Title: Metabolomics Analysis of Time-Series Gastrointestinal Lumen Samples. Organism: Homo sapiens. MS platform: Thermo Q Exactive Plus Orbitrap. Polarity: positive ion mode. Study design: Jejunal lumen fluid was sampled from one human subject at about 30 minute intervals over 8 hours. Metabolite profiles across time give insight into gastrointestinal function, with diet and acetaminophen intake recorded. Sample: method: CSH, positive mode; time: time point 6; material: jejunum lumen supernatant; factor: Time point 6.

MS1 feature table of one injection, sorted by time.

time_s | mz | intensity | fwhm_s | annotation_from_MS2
655 | 131.1629 | 1.1e6 | 7 |
657 | 214.1460 | 7.8e5 | 11 |
657 | 320.2573 | 6.5e5 | 198 |
663 | 214.1497 | 7.5e5 | 4 |
664 | 413.2678 | 9.6e6 | 288 |
664 | 131.1629 | 1.2e6 | 8 |
666 | 214.0305 | 5.8e5 | 7 |
668 | 954.9346 | 7.6e5 | 5 |
669 | 869.8367 | 6.3e6 | 5 |
669 | 874.7921 | 5.7e6 | 6 |
669 | 939.9153 | 1.8e6 | 5 |
669 | 953.9313 | 1.4e6 | 5 |
669 | 897.8685 | 1.3e6 | 5 |
669 | 890.7658 | 1.1e6 | 6 |
670 | 158.0277 | 1.7e7 | 102 |
670 | 141.0009 | 5.7e6 | 65 |
671 | 214.0810 | 1.4e6 | 56 |
672 | 214.1500 | 6.9e5 | 3 |
674 | 214.1465 | 8.0e5 | 4 |
675 | 214.1061 | 6.0e5 | 44 |
677 | 131.1629 | 1.1e6 | 5 |
680 | 125.1078 | 6.0e5 | 33 |
686 | 149.0239 | 2.4e6 | 26 | C8H5O3+
687 | 430.9154 | 1.2e6 | 278 |
687 | 216.9235 | 7.8e5 | 281 |
687 | 472.9039 | 6.3e5 | 212 |
689 | 214.1482 | 7.9e5 | 14 |
689 | 149.0239 | 2.7e6 | 3 | C8H5O3+
689 | 727.6390 | 1.9e6 | 5 |
689 | 367.3373 | 1.6e6 | 4 |
689 | 131.1629 | 1.3e6 | 13 |
689 | 722.6838 | 1.1e6 | 4 |
690 | 540.8915 | 6.3e5 | 167 |
691 | 135.1021 | 6.3e5 | 36 |
692 | 226.9523 | 2.7e6 | 323 |
692 | 149.0239 | 2.3e6 | 6 | C8H5O3+
692 | 362.9277 | 1.1e6 | 304 |
693 | 214.1449 | 6.4e5 | 5 |
694 | 214.1504 | 7.1e5 | 5 |
694 | 225.2101 | 5.7e5 | 180 |
